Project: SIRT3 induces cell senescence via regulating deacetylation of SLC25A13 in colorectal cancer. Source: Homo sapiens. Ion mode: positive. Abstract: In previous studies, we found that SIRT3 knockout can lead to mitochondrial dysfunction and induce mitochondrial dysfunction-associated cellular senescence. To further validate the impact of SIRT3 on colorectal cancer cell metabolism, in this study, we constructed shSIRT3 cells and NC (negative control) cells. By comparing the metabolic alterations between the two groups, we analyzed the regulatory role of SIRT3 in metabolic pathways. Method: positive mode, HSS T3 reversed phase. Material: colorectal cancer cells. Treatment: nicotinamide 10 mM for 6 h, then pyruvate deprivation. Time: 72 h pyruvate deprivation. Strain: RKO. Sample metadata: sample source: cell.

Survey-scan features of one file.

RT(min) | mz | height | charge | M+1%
7.97 | 253.117 | 1.5e6 | - | -
7.97 | 99.512 | 1.4e6 | - | -
7.97 | 157.096 | 1.4e6 | - | -
7.97 | 224.077 | 1.3e6 | - | -
7.97 | 213.122 | 1.2e6 | - | -
7.97 | 334.159 | 1.2e6 | - | -
7.97 | 115.964 | 1.1e6 | - | -
7.97 | 139.086 | 1.0e6 | - | -
7.97 | 244.164 | 1.0e6 | - | -
7.97 | 355.092 | 9.8e5 | - | -
7.97 | 296.123 | 9.5e5 | - | -
7.97 | 375.185 | 8.9e5 | - | -
7.97 | 221.641 | 8.2e5 | - | -
7.97 | 257.112 | 7.7e5 | - | -
7.97 | 357.211 | 7.6e5 | - | -
7.97 | 241.117 | 7.6e5 | - | -
7.97 | 154.049 | 6.4e5 | - | -
7.97 | 173.078 | 6.0e5 | - | -
7.97 | 384.186 | 6.0e5 | - | -
7.97 | 359.154 | 5.4e5 | - | -
7.97 | 183.112 | 4.6e5 | - | -
7.98 | 122.096 | 4.3e6 | - | -
7.98 | 297.107 | 4.3e6 | - | -
7.98 | 272.159 | 4.1e6 | - | -
7.98 | 533.152 | 3.8e6 | - | -
7.98 | 208.132 | 3.7e6 | - | -
7.98 | 172.060 | 2.5e6 | - | -
7.98 | 267.126 | 1.8e6 | - | -
7.98 | 259.091 | 1.6e6 | - | -
7.98 | 485.356 | 1.6e6 | - | -
7.98 | 568.135 | 1.5e6 | - | -
7.98 | 362.154 | 1.2e6 | - | -
7.98 | 367.196 | 1.2e6 | - | -
7.98 | 497.114 | 1.1e6 | - | -
7.98 | 493.105 | 1.0e6 | - | -
7.98 | 350.100 | 9.4e5 | - | -
7.98 | 407.226 | 7.6e5 | - | -
7.98 | 227.982 | 4.8e5 | - | -
7.98 | 236.641 | 4.5e5 | - | -
7.98 | 117.959 | 4.3e5 | - | -
7.98 | 200.091 | 4.0e5 | - | -
7.98 | 438.115 | 3.9e5 | - | -
7.98 | 377.173 | 3.3e5 | - | -
8.00 | 434.120 | 4.0e6 | - | -
8.00 | 113.963 | 3.9e6 | - | -
8.00 | 283.600 | 3.2e6 | - | -
8.00 | 188.091 | 2.6e6 | - | -
8.00 | 283.102 | 2.4e6 | - | -
8.00 | 333.090 | 2.2e6 | - | -
8.00 | 378.131 | 1.7e6 | - | -
8.00 | 563.552 | 1.1e6 | - | -
8.00 | 359.043 | 1.1e6 | - | -
8.00 | 316.185 | 9.8e5 | - | -
8.00 | 390.185 | 9.5e5 | - | -
8.00 | 281.111 | 9.3e5 | - | -
8.00 | 209.091 | 9.0e5 | - | -
8.00 | 140.070 | 8.7e5 | - | -
8.00 | 98.014 | 7.4e5 | - | -
8.00 | 354.128 | 6.6e5 | - | -
8.00 | 100.510 | 6.2e5 | - | -
8.01 | 186.075 | 4.2e6 | - | -
8.01 | 82.065 | 3.5e6 | - | -
8.01 | 204.086 | 3.1e6 | - | -
8.01 | 243.096 | 2.8e6 | - | -
8.01 | 283.073 | 2.7e6 | - | -
8.01 | 295.127 | 2.7e6 | - | -
8.01 | 79.054 | 2.6e6 | - | -
8.01 | 408.103 | 1.5e6 | - | -
8.01 | 158.080 | 1.3e6 | - | -
8.01 | 434.165 | 1.2e6 | - | -
8.01 | 154.060 | 9.7e5 | - | -
8.01 | 304.131 | 8.2e5 | - | -
8.01 | 112.050 | 6.2e5 | - | -
8.01 | 394.125 | 5.9e5 | - | -
8.03 | 121.078 | 3.7e6 | - | -
8.03 | 93.070 | 3.6e6 | - | -
8.03 | 256.849 | 3.5e6 | 3 | 38
8.03 | 77.039 | 3.4e6 | - | -
8.03 | 219.133 | 2.8e6 | - | -
8.03 | 105.070 | 2.3e6 | - | -
8.03 | 283.121 | 2.0e6 | - | -
8.03 | 221.169 | 1.9e6 | - | -
8.03 | 384.770 | 1.8e6 | - | -
8.03 | 119.073 | 1.6e6 | - | -
8.03 | 344.180 | 1.5e6 | - | -
8.03 | 378.093 | 1.5e6 | - | -
8.03 | 102.046 | 1.4e6 | - | -
8.03 | 449.222 | 1.2e6 | - | -
8.03 | 207.112 | 1.1e6 | - | -
8.04 | 328.137 | 3.7e6 | - | -
8.04 | 585.371 | 2.9e6 | - | -
8.04 | 312.190 | 2.6e6 | - | -
8.04 | 192.137 | 2.2e6 | - | -
8.04 | 263.683 | 1.8e6 | - | -
8.04 | 330.200 | 1.7e6 | - | -
8.04 | 201.122 | 1.4e6 | - | -
8.04 | 601.330 | 1.2e6 | - | -
8.04 | 311.122 | 6.4e5 | - | -
8.06 | 292.605 | 4.2e6 | - | -
8.06 | 827.918 | 3.9e6 | 3 | 117
8.06 | 584.202 | 3.6e6 | - | -
8.06 | 621.566 | 3.4e6 | - | -
8.06 | 203.138 | 3.1e6 | - | -
8.06 | 360.200 | 3.0e6 | - | -
8.06 | 267.096 | 2.9e6 | - | -
8.06 | 470.720 | 2.4e6 | 2 | 29
8.06 | 475.147 | 2.3e6 | - | -
8.06 | 280.116 | 2.3e6 | - | -
8.06 | 258.661 | 2.0e6 | - | -
8.06 | 233.148 | 1.9e6 | - | -
8.06 | 279.685 | 1.6e6 | - | -
8.06 | 260.159 | 1.6e6 | - | -
8.06 | 187.143 | 1.5e6 | - | -
8.06 | 358.195 | 1.4e6 | - | -
8.06 | 237.122 | 1.2e6 | - | -
8.06 | 708.506 | 1.1e6 | - | -
8.06 | 242.174 | 1.0e6 | - | -
8.06 | 361.170 | 7.3e5 | - | -
8.06 | 238.106 | 7.1e5 | - | -
8.06 | 120.044 | 6.9e5 | - | -
8.07 | 290.188 | 3.9e6 | - | -
8.07 | 621.190 | 3.0e6 | 2 | 94
8.07 | 706.651 | 2.8e6 | - | -
8.07 | 705.792 | 2.7e6 | - | -
8.07 | 710.360 | 2.3e6 | - | -
8.07 | 677.347 | 2.2e6 | - | -
8.07 | 549.396 | 1.6e6 | - | -
8.07 | 618.446 | 1.6e6 | - | -
8.07 | 246.144 | 1.4e6 | - | -
8.07 | 434.777 | 1.3e6 | - | -
8.07 | 190.052 | 1.1e6 | - | -
8.07 | 346.220 | 1.1e6 | - | -
8.07 | 86.097 | 1.1e6 | - | -
8.07 | 495.087 | 1.1e6 | - | -
8.07 | 710.504 | 1.1e6 | - | -
8.07 | 243.133 | 9.1e5 | - | -
8.07 | 169.096 | 8.2e5 | - | -
8.07 | 708.363 | 7.2e5 | - | -
8.09 | 492.137 | 4.4e6 | - | -
8.09 | 461.208 | 3.6e6 | - | -
8.09 | 392.146 | 2.9e6 | - | -
8.09 | 394.162 | 2.8e6 | - | -
8.09 | 319.033 | 2.4e6 | - | -
8.09 | 759.169 | 1.9e6 | - | -
8.09 | 271.176 | 1.7e6 | - | -
8.09 | 549.286 | 1.5e6 | - | -
8.09 | 823.256 | 1.4e6 | - | -
8.09 | 221.114 | 1.4e6 | - | -
8.09 | 98.024 | 1.4e6 | - | -
8.09 | 288.687 | 1.1e6 | - | -
8.09 | 790.071 | 1.0e6 | - | -
8.09 | 136.111 | 1.0e6 | - | -
8.09 | 988.509 | 9.4e5 | - | -
8.09 | 226.070 | 9.0e5 | - | -
8.09 | 759.370 | 7.4e5 | - | -
8.09 | 369.211 | 7.4e5 | - | -
8.09 | 206.138 | 7.1e5 | - | -
8.09 | 158.035 | 4.9e5 | - | -
8.09 | 271.127 | 4.8e5 | - | -
8.10 | 323.526 | 3.3e6 | 3 | 54
8.10 | 146.117 | 3.3e6 | - | -
8.10 | 758.969 | 2.7e6 | - | -
8.10 | 90.055 | 2.7e6 | - | -
8.10 | 758.768 | 1.9e6 | - | -
8.10 | 376.169 | 1.7e6 | - | -
8.10 | 348.175 | 1.6e6 | - | -
8.10 | 314.054 | 1.5e6 | - | -
8.10 | 100.112 | 7.8e5 | - | -
8.10 | 258.073 | 7.3e5 | - | -
8.10 | 332.180 | 6.6e5 | - | -
8.10 | 125.071 | 3.7e5 | - | -
8.10 | 113.023 | 3.5e5 | - | -
8.11 | 343.197 | 2.4e6 | - | -
8.11 | 100.076 | 2.2e6 | - | -
8.11 | 292.441 | 1.7e6 | - | -
8.11 | 441.786 | 1.6e6 | 2 | 51
8.11 | 389.251 | 1.1e6 | - | -
8.11 | 390.185 | 9.8e5 | - | -
8.11 | 253.117 | 8.7e5 | - | -
8.11 | 484.786 | 8.5e5 | - | -
8.11 | 280.128 | 7.4e5 | - | -
8.11 | 276.180 | 4.3e5 | - | -
8.11 | 117.959 | 3.3e5 | - | -
8.13 | 239.148 | 3.6e6 | - | -
8.13 | 359.102 | 2.6e6 | - | -
8.13 | 292.191 | 1.8e6 | - | -
8.13 | 256.174 | 1.6e6 | - | -
8.13 | 454.264 | 1.1e6 | - | -
8.13 | 261.130 | 8.9e5 | - | -
8.13 | 178.133 | 7.6e5 | - | -
8.13 | 367.148 | 5.2e5 | - | -
8.13 | 583.373 | 5.1e5 | - | -
8.13 | 262.117 | 4.5e5 | - | -
8.13 | 196.096 | 3.7e5 | - | -
8.15 | 286.175 | 3.7e6 | 1 | 16
8.15 | 199.987 | 2.9e6 | - | -
8.15 | 171.992 | 2.7e6 | - | -
8.15 | 424.205 | 2.5e6 | - | -
8.15 | 280.184 | 2.2e6 | 3 | 37
8.15 | 222.111 | 1.8e6 | - | -
8.15 | 402.210 | 1.5e6 | - | -
8.15 | 599.387 | 1.4e6 | 1 | 44
8.15 | 90.526 | 9.6e5 | - | -
8.15 | 254.641 | 9.0e5 | - | -
8.15 | 314.090 | 6.6e5 | - | -
8.15 | 126.091 | 5.5e5 | - | -
8.15 | 152.070 | 4.7e5 | - | -
8.15 | 255.133 | 4.4e5 | - | -
8.15 | 401.201 | 4.2e5 | - | -
8.15 | 415.217 | 3.6e5 | - | -
8.15 | 365.210 | 3.4e5 | - | -
8.15 | 111.055 | 3.2e5 | - | -
8.15 | 304.130 | 2.9e5 | - | -
8.15 | 123.116 | 2.6e5 | - | -
8.16 | 170.059 | 3.2e6 | - | -
8.16 | 328.198 | 3.0e6 | 3 | 36
8.16 | 169.977 | 2.9e6 | - | -
8.16 | 130.065 | 2.6e6 | - | -
8.16 | 326.206 | 2.5e6 | 1 | 19
8.16 | 337.138 | 2.3e6 | - | -
8.16 | 160.075 | 1.9e6 | - | -
8.16 | 170.080 | 1.8e6 | - | -
8.16 | 206.094 | 1.8e6 | - | -
8.16 | 117.057 | 1.3e6 | - | -
8.16 | 218.138 | 1.2e6 | - | -
8.16 | 242.034 | 1.1e6 | - | -
8.16 | 176.073 | 9.5e5 | - | -
8.16 | 176.037 | 9.3e5 | - | -
8.16 | 221.091 | 8.1e5 | - | -
8.16 | 216.086 | 6.7e5 | - | -
8.16 | 491.794 | 6.2e5 | - | -
8.16 | 111.521 | 4.4e5 | - | -
8.16 | 285.096 | 4.1e5 | - | -
8.16 | 81.521 | 3.5e5 | - | -
8.16 | 339.153 | 3.2e5 | - | -
8.16 | 198.112 | 3.1e5 | - | -
8.16 | 221.152 | 3.0e5 | - | -
8.16 | 352.148 | 2.9e5 | - | -
8.17 | 278.184 | 3.0e6 | - | -
8.17 | 409.185 | 2.8e6 | 1 | 23
8.17 | 262.200 | 2.0e6 | - | -
8.17 | 244.153 | 1.6e6 | - | -
8.17 | 115.054 | 1.0e6 | - | -
8.17 | 244.080 | 9.4e5 | - | -
8.17 | 189.067 | 8.9e5 | - | -
8.17 | 473.176 | 8.6e5 | - | -
8.17 | 510.708 | 8.3e5 | 2 | 47
8.17 | 317.195 | 6.6e5 | - | -
8.17 | 172.132 | 6.4e5 | - | -
8.17 | 244.117 | 5.9e5 | - | -
8.17 | 265.674 | 4.4e5 | - | -
8.17 | 81.053 | 3.9e5 | - | -
8.17 | 317.445 | 3.3e5 | - | -
8.17 | 142.049 | 3.1e5 | - | -
8.19 | 283.174 | 1.8e6 | - | -
8.19 | 383.227 | 1.1e6 | - | -
8.19 | 295.164 | 9.8e5 | - | -
8.19 | 320.589 | 9.1e5 | - | -
8.19 | 274.163 | 7.9e5 | - | -
8.19 | 174.075 | 5.9e5 | - | -
8.19 | 306.602 | 5.7e5 | - | -
8.19 | 305.155 | 5.7e5 | - | -
8.19 | 138.995 | 4.7e5 | - | -
8.19 | 342.873 | 3.8e5 | - | -
8.19 | 360.211 | 2.8e5 | - | -
8.21 | 197.128 | 1.0e6 | - | -
8.21 | 433.246 | 1.0e6 | - | -
8.21 | 146.081 | 8.2e5 | - | -
8.21 | 338.133 | 5.1e5 | - | -
8.21 | 328.221 | 4.3e5 | - | -
8.21 | 111.984 | 3.7e5 | - | -
8.21 | 180.101 | 3.1e5 | - | -
8.21 | 288.190 | 2.8e5 | - | -
8.21 | 111.968 | 2.8e5 | - | -
8.22 | 350.205 | 3.8e6 | 2 | 39
8.22 | 236.618 | 3.7e6 | - | -
8.22 | 335.104 | 2.7e6 | - | -
8.22 | 472.228 | 1.5e6 | - | -
8.22 | 320.159 | 1.3e6 | - | -
8.22 | 699.402 | 1.0e6 | - | -
8.22 | 221.102 | 7.6e5 | - | -
8.22 | 150.127 | 6.2e5 | - | -
8.22 | 372.218 | 3.3e5 | - | -
8.22 | 229.117 | 3.0e5 | - | -
8.24 | 245.185 | 3.2e6 | 1 | 12
8.24 | 295.127 | 2.6e6 | - | -
8.24 | 155.154 | 1.9e6 | - | -
8.24 | 344.226 | 1.5e6 | - | -
8.24 | 265.153 | 8.9e5 | - | -
8.24 | 115.075 | 4.3e5 | - | -
8.24 | 289.120 | 4.1e5 | - | -
8.24 | 139.086 | 2.8e5 | - | -
8.24 | 432.525 | 2.6e5 | - | -
8.24 | 172.060 | 2.5e5 | - | -
8.25 | 320.123 | 2.0e6 | - | -
8.25 | 168.065 | 1.4e6 | - | -
8.25 | 346.195 | 1.0e6 | - | -
8.25 | 275.047 | 8.1e5 | - | -
8.25 | 385.243 | 4.0e5 | - | -
8.27 | 332.870 | 2.7e6 | 3 | 43
8.27 | 130.159 | 9.4e5 | - | -
8.27 | 344.180 | 8.5e5 | - | -
8.27 | 498.801 | 7.6e5 | - | -
8.27 | 272.184 | 7.4e5 | - | -
8.27 | 142.086 | 5.5e5 | - | -
8.27 | 338.685 | 4.1e5 | - | -
8.27 | 408.175 | 3.6e5 | - | -
8.27 | 143.081 | 3.1e5 | - | -
8.27 | 378.165 | 2.8e5 | - | -
8.29 | 99.055 | 1.9e6 | - | -
8.29 | 76.040 | 1.8e6 | - | -
8.29 | 85.077 | 1.1e6 | - | -
8.29 | 97.065 | 5.6e5 | - | -
8.29 | 143.106 | 4.0e5 | - | -
8.29 | 132.065 | 3.7e5 | - | -
8.29 | 95.060 | 3.1e5 | - | -
8.29 | 154.086 | 3.0e5 | - | -
8.29 | 125.059 | 2.9e5 | - | -
8.29 | 85.048 | 2.9e5 | - | -
8.30 | 388.252 | 1.0e6 | - | -
8.30 | 156.101 | 2.6e5 | - | -
8.32 | 279.136 | 1.7e6 | - | -
8.32 | 149.074 | 1.5e6 | - | -
8.32 | 432.024 | 8.3e5 | - | -
8.32 | 262.109 | 4.7e5 | - | -
8.32 | 347.179 | 4.3e5 | - | -
8.32 | 503.178 | 2.8e5 | - | -
8.32 | 374.227 | 2.8e5 | - | -
8.33 | 217.096 | 1.5e6 | - | -
8.33 | 457.110 | 6.8e5 | - | -
8.33 | 211.143 | 5.5e5 | - | -
8.33 | 249.156 | 3.8e5 | - | -
8.33 | 305.169 | 3.8e5 | - | -
8.33 | 399.126 | 3.3e5 | - | -
8.33 | 117.102 | 3.1e5 | - | -
8.33 | 124.058 | 2.8e5 | - | -
8.33 | 195.993 | 2.5e5 | - | -
8.35 | 144.080 | 7.0e5 | - | -
8.35 | 519.191 | 3.9e5 | - | -
8.35 | 139.075 | 2.9e5 | - | -
8.35 | 152.994 | 2.8e5 | - | -
8.35 | 406.162 | 2.6e5 | - | -
8.37 | 102.034 | 1.4e6 | - | -
8.37 | 231.112 | 9.8e5 | - | -
8.37 | 432.278 | 7.1e5 | - | -
8.37 | 244.080 | 4.9e5 | - | -
8.37 | 173.107 | 3.3e5 | - | -
8.38 | 160.096 | 1.1e6 | - | -
8.38 | 202.089 | 7.8e5 | - | -
8.38 | 460.252 | 6.6e5 | 1 | 25
8.38 | 713.417 | 4.3e5 | - | -
8.38 | 97.991 | 4.1e5 | - | -
8.40 | 357.213 | 2.1e6 | 2 | 44
8.40 | 449.204 | 7.5e5 | - | -
8.40 | 216.086 | 4.4e5 | - | -
8.42 | 150.058 | 2.0e6 | 1 | 13
8.42 | 167.081 | 1.0e6 | - | -
8.42 | 208.063 | 9.8e5 | - | -
8.42 | 174.058 | 9.7e5 | - | -
8.42 | 320.698 | 9.4e5 | 2 | 28
8.42 | 104.053 | 8.7e5 | - | -
8.42 | 133.031 | 8.7e5 | - | -
8.42 | 320.949 | 5.1e5 | - | -
8.42 | 439.099 | 4.6e5 | - | -
8.42 | 214.050 | 4.5e5 | - | -
8.42 | 309.854 | 3.1e5 | 3 | 60
8.42 | 342.237 | 2.6e5 | - | -
8.43 | 159.064 | 1.5e6 | - | -
8.43 | 769.055 | 1.2e6 | - | -
8.43 | 252.122 | 7.5e5 | - | -
8.43 | 152.034 | 6.8e5 | - | -
8.43 | 476.304 | 6.4e5 | - | -
8.43 | 650.817 | 4.6e5 | - | -
8.43 | 705.552 | 4.5e5 | - | -
8.43 | 141.090 | 2.8e5 | - | -
8.45 | 235.179 | 3.8e6 | 1 | 17
8.45 | 279.169 | 2.3e6 | 1 | 16
8.45 | 779.514 | 1.3e6 | - | -
8.45 | 779.606 | 1.1e6 | - | -
8.45 | 769.329 | 1.1e6 | - | -
8.45 | 190.089 | 1.1e6 | - | -
8.45 | 650.895 | 1.1e6 | - | -
8.45 | 659.821 | 1.1e6 | - | -
8.45 | 659.744 | 1.0e6 | - | -
8.45 | 779.423 | 9.2e5 | - | -
8.45 | 651.126 | 9.2e5 | - | -
8.45 | 187.122 | 8.6e5 | - | -
8.45 | 779.788 | 8.3e5 | - | -
8.45 | 714.472 | 7.7e5 | 3 | 183
8.45 | 846.162 | 7.5e5 | - | -
8.45 | 651.203 | 7.4e5 | - | -
8.45 | 779.879 | 7.1e5 | - | -
8.45 | 705.469 | 7.1e5 | - | -
8.45 | 769.420 | 6.8e5 | - | -
8.45 | 845.861 | 6.1e5 | - | -
8.45 | 846.061 | 5.5e5 | - | -
8.45 | 659.590 | 5.0e5 | - | -
8.45 | 170.096 | 5.0e5 | - | -
8.45 | 766.618 | 4.8e5 | - | -
8.45 | 339.153 | 4.5e5 | - | -
